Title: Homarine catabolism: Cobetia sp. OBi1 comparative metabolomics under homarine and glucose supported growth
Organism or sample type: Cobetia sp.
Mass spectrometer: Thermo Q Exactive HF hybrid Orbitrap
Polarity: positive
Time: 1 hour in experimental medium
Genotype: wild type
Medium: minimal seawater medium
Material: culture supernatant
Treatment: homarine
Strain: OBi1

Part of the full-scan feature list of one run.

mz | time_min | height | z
178.986 | 0.21 | 8.8e4 | -
179.064 | 0.21 | 5.1e4 | -
305.189 | 0.21 | 4.8e4 | -
286.213 | 0.21 | 3.9e4 | -
126.078 | 0.21 | 3.5e4 | -
431.385 | 0.21 | 3.4e4 | -
113.060 | 0.21 | 2.9e4 | -
289.177 | 0.21 | 2.2e4 | -
175.054 | 0.21 | 2.1e4 | -
136.112 | 0.21 | 2.1e4 | -
200.969 | 0.21 | 1.9e4 | -
312.196 | 0.22 | 1.7e5 | -
369.135 | 0.22 | 1.7e5 | -
382.131 | 0.22 | 1.5e5 | -
193.002 | 0.22 | 1.3e5 | -
112.062 | 0.22 | 1.2e5 | -
286.160 | 0.22 | 5.1e4 | -
396.395 | 0.22 | 4.8e4 | -
135.102 | 0.22 | 3.8e4 | -
302.306 | 0.22 | 3.1e4 | -
220.170 | 0.22 | 3.0e4 | -
167.107 | 0.22 | 2.6e4 | -
142.004 | 0.22 | 2.5e4 | -
243.055 | 0.22 | 2.3e4 | -
399.395 | 0.22 | 2.2e4 | -
297.050 | 0.24 | 1.7e5 | -
327.206 | 0.24 | 1.5e5 | -
283.070 | 0.24 | 9.2e4 | -
329.150 | 0.24 | 6.6e4 | -
286.118 | 0.24 | 6.2e4 | -
130.066 | 0.24 | 4.3e4 | -
216.097 | 0.24 | 4.1e4 | -
217.108 | 0.24 | 3.4e4 | -
164.107 | 0.24 | 2.8e4 | -
358.234 | 0.24 | 2.5e4 | -
288.113 | 0.24 | 2.4e4 | -
478.353 | 0.25 | 3.6e4 | -
270.149 | 0.25 | 2.9e4 | -
203.101 | 0.25 | 2.3e4 | -
202.217 | 0.27 | 2.8e4 | -
329.280 | 0.29 | 5.9e4 | -
120.056 | 0.29 | 3.4e4 | -
149.118 | 0.29 | 3.2e4 | -
213.160 | 0.29 | 2.7e4 | -
164.082 | 0.29 | 1.9e4 | -
358.130 | 0.30 | 2.8e4 | -
230.093 | 0.30 | 2.7e4 | -
227.516 | 0.30 | 2.4e4 | -
135.077 | 0.32 | 3.9e4 | -
328.210 | 0.32 | 2.5e4 | -
154.123 | 0.32 | 2.5e4 | -
407.051 | 0.32 | 2.5e4 | -
231.077 | 0.33 | 2.6e4 | -
377.144 | 0.35 | 2.0e4 | -
297.042 | 0.38 | 2.2e4 | -
191.129 | 0.40 | 3.1e4 | -
147.056 | 0.40 | 2.6e4 | -
170.154 | 0.41 | 2.0e4 | -
71.061 | 0.43 | 1.8e5 | -
493.329 | 0.43 | 2.8e4 | -
384.146 | 0.43 | 2.6e4 | -
243.207 | 0.43 | 2.1e4 | -
478.353 | 0.45 | 2.3e4 | -
354.337 | 0.45 | 2.0e4 | -
95.025 | 0.46 | 1.3e5 | -
106.066 | 0.46 | 2.9e4 | -
123.117 | 0.46 | 2.2e4 | -
60.082 | 0.46 | 2.0e4 | -
227.212 | 0.48 | 2.7e4 | -
121.029 | 0.48 | 2.3e4 | -
187.145 | 0.49 | 2.1e4 | -
199.049 | 0.51 | 4.6e4 | -
133.064 | 0.51 | 3.2e4 | -
227.504 | 0.51 | 2.2e4 | -
310.045 | 0.53 | 4.2e4 | -
66.035 | 0.53 | 4.2e4 | -
246.243 | 0.53 | 3.0e4 | -
437.044 | 0.53 | 2.8e4 | -
62.983 | 0.53 | 2.7e4 | -
231.077 | 0.53 | 2.1e4 | -
125.083 | 0.54 | 1.6e5 | -
153.077 | 0.54 | 2.8e4 | -
339.088 | 0.56 | 3.8e4 | -
104.037 | 0.56 | 3.4e4 | -
150.128 | 0.56 | 2.5e4 | -
360.146 | 0.60 | 5.1e4 | -
241.060 | 0.60 | 4.9e4 | -
125.091 | 0.60 | 4.2e4 | -
263.084 | 0.60 | 3.9e4 | -
137.096 | 0.60 | 2.0e4 | -
515.161 | 0.60 | 1.9e4 | -
214.984 | 0.62 | 3.3e4 | -
127.123 | 0.62 | 2.4e4 | -
189.114 | 0.64 | 2.9e4 | -
371.093 | 0.64 | 2.8e4 | -
349.166 | 0.64 | 2.6e4 | -
384.359 | 0.64 | 2.4e4 | -
500.190 | 0.64 | 1.9e4 | -
198.149 | 0.65 | 2.1e4 | -
182.191 | 0.65 | 1.9e4 | -
